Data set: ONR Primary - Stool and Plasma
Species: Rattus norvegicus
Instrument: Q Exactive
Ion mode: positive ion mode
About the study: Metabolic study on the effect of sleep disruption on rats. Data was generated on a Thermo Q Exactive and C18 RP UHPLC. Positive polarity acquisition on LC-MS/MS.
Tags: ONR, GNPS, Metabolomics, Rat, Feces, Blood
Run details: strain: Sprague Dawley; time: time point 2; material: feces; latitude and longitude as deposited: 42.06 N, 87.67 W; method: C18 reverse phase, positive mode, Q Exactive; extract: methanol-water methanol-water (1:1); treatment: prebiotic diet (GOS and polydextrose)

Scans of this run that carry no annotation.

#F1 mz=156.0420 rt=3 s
<pre>
65.942  2%;
72.938  34%;
74.097  19%;
90.948  12%;
108.959  6%;
112.052  3%;
113.964  46%;
114.966  4%;
124.004  2%;
130.063  12%;
131.974  28%;
132.959  3%;
132.975  3%;
156.042  100%
</pre>

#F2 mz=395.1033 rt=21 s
<pre>
143.019  3%;
157.035  9%;
169.035  3%;
171.050  4%;
175.045  6%;
187.045  9%;
189.061  7%;
247.066  5%;
265.077  6%;
277.077  21%;
278.079  3%;
295.087  100%;
296.089  12%;
318.104  3%;
377.093  4%;
395.103  26%
</pre>

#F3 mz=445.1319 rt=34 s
<pre>
68.973  6%;
70.066  21%;
84.082  12%;
86.097  13%;
101.071  6%;
129.103  8%;
139.873  6%;
158.093  10%;
217.118  8%;
340.923  7%;
429.882  7%;
445.132  100%
</pre>

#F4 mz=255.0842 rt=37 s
<pre>
70.066  9%;
81.034  6%;
84.045  4%;
84.081  14%;
86.097  6%;
109.029  5%;
109.076  7%;
110.071  10%;
111.044  7%;
116.071  4%;
129.055  5%;
129.103  6%;
130.087  4%;
142.048  11%;
196.097  14%;
196.774  4%;
211.104  5%;
227.139  6%;
255.084  100%
</pre>

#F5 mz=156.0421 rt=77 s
<pre>
52.031  5%;
56.966  7%;
72.938  33%;
74.097  13%;
90.948  18%;
110.072  11%;
113.964  60%;
114.967  6%;
130.063  12%;
131.974  36%;
133.975  7%;
156.042  100%
</pre>

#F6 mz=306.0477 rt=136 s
<pre>
70.066  17%;
72.082  6%;
74.061  10%;
84.081  12%;
86.097  14%;
118.087  9%;
129.102  7%;
183.831  4%;
258.044  14%;
291.023  14%;
306.048  100%
</pre>

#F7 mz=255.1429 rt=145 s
<pre>
55.967  4%;
83.022  12%;
145.101  7%;
195.111  12%;
255.143  100%
</pre>

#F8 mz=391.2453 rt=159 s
<pre>
70.066  18%;
72.081  12%;
84.045  5%;
84.081  10%;
85.006  6%;
86.097  22%;
104.053  10%;
129.103  12%;
136.076  8%;
136.174  6%;
149.023  11%;
153.918  6%;
188.073  7%;
233.095  7%;
243.136  7%;
384.938  6%;
391.247  100%
</pre>

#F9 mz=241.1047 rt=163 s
<pre>
86.097  15%;
98.065  5%;
121.065  5%;
127.096  5%;
132.066  5%;
137.095  6%;
141.126  5%;
241.104  100%
</pre>

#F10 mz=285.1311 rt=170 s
<pre>
60.910  6%;
65.088  7%;
70.066  13%;
86.097  22%;
131.085  9%;
133.101  7%;
152.107  12%;
173.784  7%;
175.067  7%;
183.117  9%;
192.149  17%;
216.027  7%;
239.180  13%;
267.065  9%;
285.131  100%
</pre>

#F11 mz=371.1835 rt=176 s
<pre>
70.066  7%;
86.097  11%;
115.919  5%;
120.081  6%;
203.925  5%;
371.182  100%
</pre>

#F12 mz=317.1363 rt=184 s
<pre>
70.066  8%;
81.071  7%;
84.081  6%;
93.071  6%;
95.086  8%;
107.086  8%;
109.102  9%;
121.102  8%;
133.102  7%;
145.101  8%;
155.085  7%;
157.101  6%;
161.097  8%;
171.117  7%;
185.133  7%;
211.081  6%;
222.105  6%;
253.195  13%;
271.206  10%;
299.133  6%;
299.200  13%;
317.136  100%
</pre>

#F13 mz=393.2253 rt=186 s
<pre>
84.081  11%;
86.097  21%;
130.087  7%;
153.056  7%;
201.123  13%;
209.044  7%;
290.945  7%;
313.151  19%;
375.214  16%;
393.228  100%
</pre>

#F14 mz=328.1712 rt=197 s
<pre>
148.073  42%;
149.077  7%;
202.084  100%;
203.087  32%;
328.172  8%
</pre>

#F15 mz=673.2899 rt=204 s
<pre>
86.097  4%;
196.932  4%;
271.143  4%;
285.159  6%;
343.165  41%;
344.173  100%;
345.177  9%;
418.864  4%;
439.249  4%;
516.428  4%;
673.292  12%
</pre>

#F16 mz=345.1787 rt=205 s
<pre>
70.066  12%;
110.072  3%;
178.084  9%;
188.069  3%;
190.084  22%;
195.029  11%;
202.084  9%;
235.148  3%;
299.162  4%;
327.168  100%;
328.169  10%;
345.178  72%
</pre>

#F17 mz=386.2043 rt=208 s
<pre>
72.082  3%;
84.081  2%;
95.087  3%;
100.946  2%;
105.086  2%;
165.092  2%;
187.147  3%;
195.818  3%;
223.053  2%;
229.159  3%;
253.196  3%;
260.128  3%;
261.133  4%;
275.164  5%;
369.243  4%;
386.205  100%
</pre>

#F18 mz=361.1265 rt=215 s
<pre>
70.066  11%;
84.082  6%;
95.086  5%;
101.080  4%;
105.071  8%;
107.086  8%;
109.102  5%;
119.086  5%;
261.158  11%;
273.151  5%;
298.116  5%;
315.120  8%;
343.158  13%;
361.126  100%
</pre>

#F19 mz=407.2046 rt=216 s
<pre>
81.071  10%;
86.961  6%;
93.070  9%;
99.942  5%;
109.102  5%;
137.059  7%;
155.152  6%;
277.303  6%;
353.247  9%;
371.256  8%;
389.194  19%;
407.207  100%
</pre>

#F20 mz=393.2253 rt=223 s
<pre>
55.055  18%;
79.943  14%;
103.016  13%;
129.070  19%;
142.922  14%;
159.117  16%;
163.076  13%;
268.118  15%;
295.290  15%;
375.217  23%;
376.256  15%;
393.227  100%
</pre>

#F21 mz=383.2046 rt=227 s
<pre>
67.055  6%;
81.070  6%;
83.086  6%;
84.082  7%;
84.959  5%;
93.070  9%;
95.086  12%;
109.102  6%;
119.086  6%;
133.065  5%;
135.118  7%;
145.101  7%;
147.118  6%;
157.101  6%;
173.132  6%;
180.102  6%;
357.147  6%;
365.196  18%;
383.206  100%
</pre>

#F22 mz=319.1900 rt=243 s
<pre>
81.071  19%;
95.086  37%;
107.086  23%;
109.065  16%;
119.086  18%;
121.102  23%;
123.081  19%;
131.085  22%;
133.102  16%;
145.102  20%;
147.117  20%;
157.102  18%;
159.117  23%;
171.117  24%;
194.117  26%;
213.164  16%;
227.179  47%;
255.174  59%;
272.209  16%;
273.185  81%;
301.180  52%;
319.189  100%
</pre>

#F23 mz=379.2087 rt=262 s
<pre>
81.071  10%;
83.086  8%;
93.070  8%;
95.086  8%;
105.070  8%;
107.050  7%;
107.086  13%;
109.101  8%;
121.065  7%;
131.086  8%;
143.085  7%;
147.045  6%;
157.102  6%;
159.116  9%;
170.081  6%;
183.117  9%;
379.210  100%
</pre>

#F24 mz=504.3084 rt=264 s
<pre>
83.086  4%;
86.110  4%;
135.081  6%;
137.059  5%;
220.196  5%;
248.078  4%;
440.312  5%;
504.310  100%
</pre>

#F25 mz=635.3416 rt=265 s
<pre>
77.915  6%;
140.068  9%;
148.073  12%;
164.067  8%;
202.084  65%;
204.065  12%;
206.079  22%;
259.824  6%;
315.169  13%;
327.169  14%;
331.163  100%;
332.167  13%;
563.790  7%;
568.650  8%
</pre>

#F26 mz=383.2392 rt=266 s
<pre>
81.071  7%;
95.086  11%;
107.086  6%;
117.069  6%;
119.086  6%;
133.065  15%;
145.101  7%;
166.095  8%;
171.116  7%;
173.133  9%;
187.149  7%;
197.133  10%;
271.099  6%;
321.203  8%;
383.241  100%
</pre>

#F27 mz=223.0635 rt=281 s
<pre>
56.966  10%;
58.066  8%;
73.047  6%;
81.071  10%;
91.058  8%;
93.071  9%;
95.086  11%;
107.086  13%;
109.101  11%;
113.849  6%;
121.101  7%;
145.101  9%;
147.118  5%;
207.032  16%;
215.119  8%;
223.063  100%
</pre>

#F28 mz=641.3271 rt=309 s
<pre>
212.066  35%;
224.066  100%;
225.070  4%;
315.168  15%;
337.149  66%;
338.150  4%;
349.150  9%;
355.162  3%
</pre>

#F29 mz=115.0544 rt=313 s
<pre>
55.935  13%;
56.966  6%;
69.071  8%;
70.066  11%;
71.030  10%;
72.938  97%;
73.938  14%;
74.938  27%;
80.035  4%;
90.948  41%;
91.949  10%;
92.949  15%;
97.065  6%;
108.958  16%;
115.055  100%
</pre>

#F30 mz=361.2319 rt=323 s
<pre>
62.983  4%;
69.071  4%;
109.102  4%;
136.897  4%;
212.166  4%;
251.306  4%;
297.166  4%;
304.083  3%;
324.723  3%;
361.233  100%
</pre>

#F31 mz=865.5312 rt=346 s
<pre>
80.948  100%;
82.946  6%;
342.940  3%;
437.266  20%;
464.543  3%;
473.242  38%;
474.250  7%;
580.545  3%;
592.332  4%;
694.620  3%;
704.553  3%
</pre>

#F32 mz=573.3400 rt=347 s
<pre>
146.058  18%;
148.073  23%;
184.073  3%;
202.084  100%;
203.088  5%;
281.162  6%;
315.168  66%;
316.171  4%;
327.168  34%;
328.171  5%;
392.124  3%;
573.346  11%
</pre>

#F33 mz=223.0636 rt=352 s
<pre>
51.984  18%;
74.981  18%;
91.054  22%;
223.064  100%
</pre>

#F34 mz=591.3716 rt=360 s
<pre>
277.089  100%;
278.094  3%;
591.371  57%
</pre>

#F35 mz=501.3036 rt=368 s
<pre>
119.953  5%;
130.129  6%;
434.175  7%;
501.297  100%
</pre>

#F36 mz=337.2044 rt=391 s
<pre>
71.979  4%;
95.086  5%;
319.194  56%;
320.198  9%;
337.205  100%
</pre>

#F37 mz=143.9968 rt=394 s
<pre>
55.055  6%;
56.966  14%;
62.930  10%;
79.019  76%;
84.960  100%;
88.024  80%;
97.029  7%;
97.101  5%;
100.033  3%;
102.971  23%;
103.956  5%;
116.972  4%;
120.965  11%;
120.981  11%;
121.966  55%;
122.020  26%;
128.062  5%;
134.013  7%
</pre>

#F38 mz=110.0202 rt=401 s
<pre>
67.055  23%;
67.936  3%;
72.938  5%;
81.070  8%;
86.007  3%;
87.005  100%;
88.005  14%;
96.010  18%;
97.010  12%
</pre>

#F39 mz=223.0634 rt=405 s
<pre>
67.055  12%;
69.071  12%;
81.071  23%;
91.059  13%;
93.071  16%;
95.086  45%;
109.102  34%;
149.096  16%;
155.974  16%;
163.111  14%;
163.149  30%;
187.150  16%;
205.158  12%;
207.032  15%;
223.063  100%
</pre>

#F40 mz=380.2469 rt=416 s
<pre>
80.949  7%;
197.969  6%;
292.096  6%;
321.211  34%;
339.182  7%;
339.221  100%;
345.238  8%;
357.173  7%;
357.190  6%;
357.231  52%;
358.237  5%;
375.185  13%;
375.238  9%;
380.249  9%
</pre>

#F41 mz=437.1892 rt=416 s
<pre>
95.086  10%;
109.102  7%;
265.800  6%;
283.305  7%;
305.099  9%;
307.114  22%;
337.182  8%;
391.152  7%;
414.173  100%;
415.177  13%;
437.192  10%
</pre>

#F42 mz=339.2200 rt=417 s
<pre>
56.966  8%;
60.060  4%;
315.727  7%;
321.210  38%;
339.221  100%
</pre>

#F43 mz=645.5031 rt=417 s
<pre>
205.099  5%;
299.140  6%;
316.058  6%;
345.181  15%;
345.238  100%;
346.240  12%;
363.190  11%;
641.727  5%
</pre>

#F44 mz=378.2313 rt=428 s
<pre>
291.795  4%;
299.139  4%;
337.206  35%;
355.216  100%;
356.219  10%;
373.227  25%
</pre>

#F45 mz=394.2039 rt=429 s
<pre>
83.091  4%;
136.111  4%;
136.126  5%;
353.179  18%;
371.188  100%;
372.189  13%;
394.206  6%
</pre>

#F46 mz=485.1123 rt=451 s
<pre>
54.908  2%;
151.966  3%;
323.775  2%;
485.113  100%
</pre>

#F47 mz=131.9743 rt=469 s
<pre>
62.930  14%;
72.938  7%;
86.097  5%;
88.005  85%;
89.003  37%;
90.904  31%;
90.948  4%;
91.030  5%;
91.055  4%;
96.009  4%;
97.010  100%;
98.008  46%;
100.014  4%;
100.025  4%;
106.015  9%;
111.021  7%;
113.964  9%;
115.964  29%;
116.972  6%;
117.960  12%;
121.967  13%;
131.975  8%
</pre>

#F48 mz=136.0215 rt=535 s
<pre>
55.935  3%;
67.055  4%;
68.050  4%;
80.980  4%;
81.071  4%;
94.900  4%;
95.061  11%;
96.069  4%;
107.086  6%;
108.056  4%;
108.882  4%;
109.076  10%;
115.073  4%;
118.040  4%;
119.060  4%;
136.022  100%
</pre>

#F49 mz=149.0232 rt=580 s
<pre>
121.028  18%;
149.023  100%
</pre>

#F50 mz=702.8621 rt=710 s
<pre>
57.051  5%;
65.048  5%;
90.977  58%;
121.878  5%;
134.865  5%;
158.964  57%;
226.951  100%;
269.891  6%;
294.940  6%;
362.927  14%;
571.615  6%
</pre>

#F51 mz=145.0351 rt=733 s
<pre>
84.960  14%;
97.008  8%;
102.971  4%;
121.966  13%;
122.019  100%;
145.035  4%
</pre>

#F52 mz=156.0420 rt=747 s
<pre>
72.938  66%;
73.938  5%;
74.097  18%;
90.948  24%;
108.959  8%;
113.964  99%;
114.967  6%;
115.964  11%;
130.063  14%;
131.974  69%;
132.959  5%;
132.976  7%;
133.975  5%;
156.042  100%
</pre>
